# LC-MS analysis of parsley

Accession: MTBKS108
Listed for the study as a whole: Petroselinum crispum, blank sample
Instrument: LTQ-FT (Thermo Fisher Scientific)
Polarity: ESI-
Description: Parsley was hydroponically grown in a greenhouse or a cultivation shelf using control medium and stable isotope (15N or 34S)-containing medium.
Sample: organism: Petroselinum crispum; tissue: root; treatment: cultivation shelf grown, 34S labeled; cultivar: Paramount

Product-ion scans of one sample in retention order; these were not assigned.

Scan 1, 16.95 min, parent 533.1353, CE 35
moz:298.0332; y:51 / moz:323.0259; y:35 / moz:342.0294; y:63 / moz:357.9746; y:100 / moz:362.1163; y:12 / moz:376.1328; y:68 / moz:400.0911; y:61 / moz:405.3993; y:31 / moz:430.0905; y:23 / moz:445.6868; y:17 / moz:516.3122; y:81

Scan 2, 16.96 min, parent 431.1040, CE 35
moz:341.2119; y:100

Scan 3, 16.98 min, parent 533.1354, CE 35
moz:191.0494; y:68 / moz:232.1133; y:36 / moz:396.1866; y:21 / moz:435.0083; y:66 / moz:489.2725; y:100 / moz:500.8508; y:76 / moz:514.9427; y:26

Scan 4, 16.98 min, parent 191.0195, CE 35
moz:110.8953; y:100 / moz:128.9291; y:3 / moz:172.9229; y:33

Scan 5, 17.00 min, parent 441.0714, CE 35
moz:259.2558; y:8 / moz:278.7868; y:26 / moz:291.2077; y:11 / moz:292.9197; y:14 / moz:295.1345; y:10 / moz:307.0327; y:19 / moz:311.0719; y:23 / moz:336.9118; y:17 / moz:341.3296; y:53 / moz:344.4147; y:15 / moz:395.1192; y:100 / moz:396.9594; y:30 / moz:404.8861; y:9 / moz:423.0633; y:18

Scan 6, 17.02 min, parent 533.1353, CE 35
moz:191.2019; y:100 / moz:247.0201; y:16 / moz:357.1232; y:19 / moz:387.0698; y:40 / moz:429.1594; y:71 / moz:445.4072; y:6 / moz:460.7007; y:19 / moz:487.3795; y:60 / moz:491.1611; y:11 / moz:496.9783; y:17 / moz:516.2105; y:35

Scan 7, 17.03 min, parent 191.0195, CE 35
moz:110.9048; y:100 / moz:128.9403; y:3 / moz:172.9250; y:33

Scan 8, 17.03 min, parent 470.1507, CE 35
moz:341.1682; y:100 / moz:342.1806; y:18 / moz:387.1664; y:3 / moz:424.9164; y:10

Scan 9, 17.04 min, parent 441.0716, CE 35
moz:212.1094; y:4 / moz:214.7967; y:3 / moz:232.9315; y:3 / moz:311.1092; y:21 / moz:312.1990; y:26 / moz:341.1620; y:23 / moz:342.3449; y:5 / moz:343.0582; y:4 / moz:368.8841; y:4 / moz:378.8351; y:9 / moz:381.0880; y:4 / moz:395.0852; y:100 / moz:396.1413; y:4 / moz:397.1223; y:29

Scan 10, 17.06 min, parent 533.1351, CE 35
moz:190.8152; y:56 / moz:343.0522; y:43 / moz:399.1295; y:100 / moz:427.0998; y:44 / moz:444.9302; y:22

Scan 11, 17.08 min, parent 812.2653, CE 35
moz:364.1752; y:59 / moz:453.1651; y:30 / moz:529.4864; y:59 / moz:612.4286; y:41 / moz:650.0431; y:100 / moz:683.2817; y:49

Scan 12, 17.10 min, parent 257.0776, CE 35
moz:128.0430; y:100

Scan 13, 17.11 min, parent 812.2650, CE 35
moz:382.3245; y:53 / moz:433.7300; y:30 / moz:470.5026; y:50 / moz:604.4308; y:35 / moz:683.3348; y:44 / moz:706.7071; y:80 / moz:714.1204; y:100 / moz:738.4649; y:26

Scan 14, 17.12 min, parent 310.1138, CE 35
moz:127.9704; y:100 / moz:264.0157; y:3 / moz:292.0855; y:5

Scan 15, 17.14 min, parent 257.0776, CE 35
moz:127.9460; y:100

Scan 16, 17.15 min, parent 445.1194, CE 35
moz:150.1447; y:8 / moz:311.2434; y:14 / moz:312.9782; y:4 / moz:316.0626; y:61 / moz:341.1426; y:71 / moz:349.1616; y:19 / moz:355.0469; y:16 / moz:360.7064; y:5 / moz:369.3869; y:8 / moz:370.7819; y:7 / moz:399.0174; y:6 / moz:409.2646; y:9 / moz:426.1630; y:7 / moz:427.0603; y:100

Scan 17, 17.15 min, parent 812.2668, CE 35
moz:452.1206; y:90 / moz:469.9606; y:56 / moz:683.4359; y:41 / moz:768.0684; y:100 / moz:776.2490; y:32 / moz:794.2228; y:53 / moz:794.9670; y:44

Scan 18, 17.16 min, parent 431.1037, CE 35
moz:341.1711; y:100 / moz:371.0141; y:3 / moz:387.1737; y:4

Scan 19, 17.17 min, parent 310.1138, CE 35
moz:127.9316; y:100 / moz:133.0201; y:2 / moz:266.1177; y:3 / moz:292.1449; y:2

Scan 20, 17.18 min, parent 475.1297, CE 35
moz:132.9201; y:21 / moz:190.8249; y:11 / moz:262.0189; y:12 / moz:296.8094; y:12 / moz:299.0762; y:18 / moz:341.0233; y:13 / moz:346.1618; y:19 / moz:370.9223; y:39 / moz:385.1840; y:13 / moz:389.2272; y:12 / moz:413.2580; y:13 / moz:430.3976; y:45 / moz:455.8139; y:15 / moz:457.1554; y:100

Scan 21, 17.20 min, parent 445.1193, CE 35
moz:252.9680; y:6 / moz:270.8060; y:15 / moz:299.1973; y:11 / moz:312.9641; y:4 / moz:315.9807; y:53 / moz:340.9794; y:52 / moz:344.9068; y:3 / moz:355.1736; y:23 / moz:357.1926; y:5 / moz:367.2327; y:5 / moz:383.3668; y:5 / moz:408.8513; y:7 / moz:410.8836; y:3 / moz:427.0099; y:100

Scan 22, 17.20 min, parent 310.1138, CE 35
moz:127.9958; y:100 / moz:181.1024; y:2 / moz:183.8892; y:3 / moz:266.1553; y:3 / moz:292.0346; y:3

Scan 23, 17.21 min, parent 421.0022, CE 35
moz:190.9658; y:100 / moz:317.0865; y:7 / moz:403.1275; y:8

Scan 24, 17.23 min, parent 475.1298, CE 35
moz:133.0715; y:100 / moz:299.2710; y:16 / moz:312.9224; y:15 / moz:328.9902; y:20 / moz:341.2973; y:35 / moz:342.3005; y:7 / moz:345.1191; y:17 / moz:346.0908; y:42 / moz:354.9230; y:12 / moz:370.9751; y:28 / moz:376.8532; y:11 / moz:385.0093; y:52 / moz:387.0210; y:6 / moz:456.7389; y:88

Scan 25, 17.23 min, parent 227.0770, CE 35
moz:181.0214; y:100

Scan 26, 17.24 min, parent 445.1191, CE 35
moz:263.0932; y:9 / moz:310.9681; y:13 / moz:312.9201; y:15 / moz:315.9810; y:100 / moz:337.9894; y:10 / moz:341.2801; y:40 / moz:349.0159; y:24 / moz:355.0136; y:34 / moz:365.1445; y:10 / moz:373.2148; y:10 / moz:380.8703; y:14 / moz:401.1241; y:32 / moz:409.1732; y:18 / moz:427.0936; y:96

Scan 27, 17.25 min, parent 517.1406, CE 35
moz:175.0822; y:21 / moz:251.0646; y:60 / moz:337.3096; y:34 / moz:343.1454; y:26 / moz:350.0899; y:41 / moz:371.3436; y:43 / moz:383.0494; y:11 / moz:396.8508; y:26 / moz:429.9160; y:100 / moz:473.0267; y:38

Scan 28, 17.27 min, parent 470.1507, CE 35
moz:341.2408; y:100

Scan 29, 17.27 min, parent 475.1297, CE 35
moz:191.1529; y:26 / moz:226.1675; y:9 / moz:282.3537; y:11 / moz:282.9636; y:28 / moz:299.1976; y:44 / moz:345.9604; y:33 / moz:371.1307; y:100 / moz:385.0320; y:50 / moz:389.0872; y:31 / moz:413.0836; y:62 / moz:429.3233; y:22 / moz:445.1282; y:13 / moz:455.0496; y:16 / moz:456.9637; y:63

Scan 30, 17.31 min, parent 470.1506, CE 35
moz:341.1121; y:100

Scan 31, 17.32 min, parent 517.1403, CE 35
moz:294.8911; y:53 / moz:371.0042; y:20 / moz:481.0629; y:22 / moz:486.5397; y:28 / moz:499.1986; y:100 / moz:500.4663; y:10

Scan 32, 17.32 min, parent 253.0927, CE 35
moz:153.1071; y:3 / moz:160.8607; y:4 / moz:163.1786; y:4 / moz:164.9747; y:3 / moz:167.1843; y:5 / moz:177.8290; y:3 / moz:179.1226; y:9 / moz:191.2380; y:3 / moz:193.1973; y:11 / moz:207.0461; y:100 / moz:209.0873; y:10 / moz:224.9625; y:3 / moz:234.9032; y:12

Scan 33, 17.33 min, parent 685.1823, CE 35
moz:303.1286; y:4 / moz:321.0196; y:6 / moz:343.0193; y:5 / moz:345.0022; y:3 / moz:362.9749; y:6 / moz:479.0830; y:6 / moz:521.2868; y:30 / moz:538.6629; y:3 / moz:539.3211; y:10 / moz:550.8490; y:7 / moz:555.9269; y:3 / moz:581.3918; y:16 / moz:625.1578; y:22 / moz:667.2914; y:100

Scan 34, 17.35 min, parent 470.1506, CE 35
moz:341.2316; y:100

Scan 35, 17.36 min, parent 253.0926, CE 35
moz:120.8658; y:8 / moz:136.9840; y:7 / moz:159.9482; y:6 / moz:165.1460; y:8 / moz:167.0107; y:6 / moz:180.9707; y:6 / moz:182.1497; y:3 / moz:206.9559; y:100 / moz:209.1216; y:17 / moz:234.9178; y:11

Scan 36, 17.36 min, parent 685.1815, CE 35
moz:303.1776; y:9 / moz:321.0508; y:6 / moz:343.0588; y:9 / moz:345.1707; y:9 / moz:479.0049; y:2 / moz:513.1246; y:2 / moz:521.1526; y:14 / moz:539.2390; y:4 / moz:581.3014; y:10 / moz:625.0850; y:22 / moz:667.2173; y:100

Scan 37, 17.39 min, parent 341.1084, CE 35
moz:100.9608; y:7 / moz:112.9872; y:20 / moz:118.8663; y:12 / moz:143.0316; y:23 / moz:148.8635; y:5 / moz:160.9520; y:20 / moz:178.9579; y:100 / moz:295.0772; y:27 / moz:323.2137; y:4

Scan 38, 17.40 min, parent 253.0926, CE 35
moz:133.0886; y:3 / moz:167.0200; y:3 / moz:172.9946; y:9 / moz:191.0943; y:5 / moz:193.1858; y:3 / moz:196.9431; y:8 / moz:207.0686; y:100 / moz:209.0685; y:18 / moz:210.1458; y:3 / moz:235.1386; y:31

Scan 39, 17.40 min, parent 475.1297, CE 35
moz:254.1840; y:7 / moz:285.9790; y:13 / moz:295.7517; y:8 / moz:310.7243; y:11 / moz:330.3165; y:7 / moz:340.0023; y:32 / moz:342.0084; y:33 / moz:347.1395; y:100 / moz:378.3428; y:11 / moz:386.1740; y:9 / moz:430.1138; y:53 / moz:432.0045; y:33 / moz:444.4511; y:8 / moz:457.9817; y:53

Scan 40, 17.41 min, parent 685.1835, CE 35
moz:302.9721; y:2 / moz:321.0873; y:4 / moz:343.1626; y:5 / moz:345.3066; y:5 / moz:437.0377; y:3 / moz:521.2618; y:15 / moz:538.5898; y:4 / moz:539.3337; y:4 / moz:581.2233; y:14 / moz:625.2474; y:16 / moz:667.2365; y:100

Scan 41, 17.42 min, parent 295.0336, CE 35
moz:127.9514; y:100

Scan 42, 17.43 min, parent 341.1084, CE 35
moz:101.0392; y:6 / moz:112.9376; y:21 / moz:118.9166; y:15 / moz:124.9432; y:6 / moz:131.0096; y:9 / moz:142.9933; y:14 / moz:149.0317; y:3 / moz:160.9153; y:23 / moz:178.9561; y:100 / moz:279.0061; y:3 / moz:281.1281; y:5 / moz:295.1198; y:38 / moz:297.0513; y:3

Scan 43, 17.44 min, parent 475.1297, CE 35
moz:255.1803; y:44 / moz:271.1496; y:21 / moz:284.8976; y:12 / moz:300.0977; y:12 / moz:330.1008; y:9 / moz:343.9332; y:20 / moz:347.1062; y:100 / moz:371.2385; y:11 / moz:378.3623; y:32 / moz:411.9919; y:36 / moz:413.8150; y:90 / moz:457.3040; y:13 / moz:458.0309; y:56

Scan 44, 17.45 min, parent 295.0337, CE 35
moz:127.9339; y:100

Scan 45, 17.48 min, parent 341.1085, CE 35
moz:101.0774; y:7 / moz:112.9518; y:18 / moz:118.9963; y:13 / moz:130.8976; y:3 / moz:142.9610; y:14 / moz:148.9525; y:3 / moz:161.0171; y:23 / moz:179.0172; y:100 / moz:280.8286; y:2 / moz:295.1867; y:28

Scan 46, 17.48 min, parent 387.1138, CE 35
moz:341.4308; y:14 / moz:342.1895; y:100

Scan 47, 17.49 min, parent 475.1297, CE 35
moz:165.9505; y:10 / moz:280.9921; y:18 / moz:313.3637; y:12 / moz:330.2960; y:14 / moz:341.1951; y:23 / moz:347.0991; y:100 / moz:378.1656; y:9 / moz:386.0512; y:23 / moz:389.4418; y:23 / moz:414.2165; y:8 / moz:429.2384; y:33 / moz:439.8359; y:10 / moz:456.3083; y:39 / moz:457.8326; y:88

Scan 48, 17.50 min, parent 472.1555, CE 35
moz:180.9568; y:4 / moz:287.0724; y:3 / moz:306.0784; y:2 / moz:341.2321; y:49 / moz:342.2470; y:71 / moz:343.2426; y:100 / moz:368.0853; y:6 / moz:385.1471; y:3 / moz:388.1089; y:3 / moz:426.1512; y:11 / moz:427.9525; y:3 / moz:454.1668; y:5

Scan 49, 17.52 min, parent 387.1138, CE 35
moz:341.3947; y:12 / moz:342.2617; y:100

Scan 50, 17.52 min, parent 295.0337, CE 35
moz:128.0215; y:100

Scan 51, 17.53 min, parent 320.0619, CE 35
moz:127.9054; y:6 / moz:173.0320; y:29 / moz:190.9880; y:5 / moz:235.1368; y:3 / moz:274.1712; y:3 / moz:276.1455; y:13 / moz:301.9448; y:100

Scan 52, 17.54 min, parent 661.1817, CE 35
moz:393.4177; y:9 / moz:453.1011; y:9 / moz:471.2672; y:85 / moz:494.3004; y:9 / moz:495.2601; y:7 / moz:513.1827; y:25 / moz:543.6486; y:5 / moz:567.3675; y:26 / moz:569.4016; y:7 / moz:585.3925; y:48 / moz:601.2693; y:24 / moz:619.2435; y:23 / moz:629.3302; y:100 / moz:643.3566; y:29

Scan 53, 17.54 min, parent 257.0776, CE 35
moz:127.9335; y:100 / moz:128.9719; y:91 / moz:196.0423; y:4 / moz:212.0271; y:22 / moz:214.0957; y:3 / moz:240.0980; y:7

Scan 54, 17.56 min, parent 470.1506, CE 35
moz:341.1426; y:100 / moz:342.1661; y:7

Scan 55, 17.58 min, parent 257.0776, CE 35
moz:127.9956; y:100 / moz:128.9393; y:99 / moz:211.9357; y:18 / moz:239.7958; y:3

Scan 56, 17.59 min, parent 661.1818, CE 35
moz:411.4238; y:10 / moz:435.1040; y:5 / moz:453.2910; y:16 / moz:471.2908; y:75 / moz:493.7707; y:6 / moz:513.2830; y:9 / moz:532.2515; y:5 / moz:567.3010; y:19 / moz:585.3113; y:49 / moz:601.3166; y:17 / moz:611.3538; y:4 / moz:619.2942; y:12 / moz:629.2827; y:100 / moz:643.2644; y:25

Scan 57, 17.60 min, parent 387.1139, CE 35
moz:341.1262; y:100

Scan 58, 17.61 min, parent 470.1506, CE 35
moz:341.1773; y:100 / moz:342.2418; y:10

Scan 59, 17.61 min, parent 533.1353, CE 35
moz:190.8918; y:100 / moz:370.7713; y:62 / moz:442.7066; y:32 / moz:471.1627; y:73 / moz:489.3666; y:19 / moz:497.3560; y:12 / moz:514.4547; y:14 / moz:515.1684; y:45

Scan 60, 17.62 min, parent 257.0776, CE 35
moz:127.9767; y:100 / moz:128.9877; y:100 / moz:168.1117; y:4 / moz:211.9936; y:16 / moz:240.1569; y:8
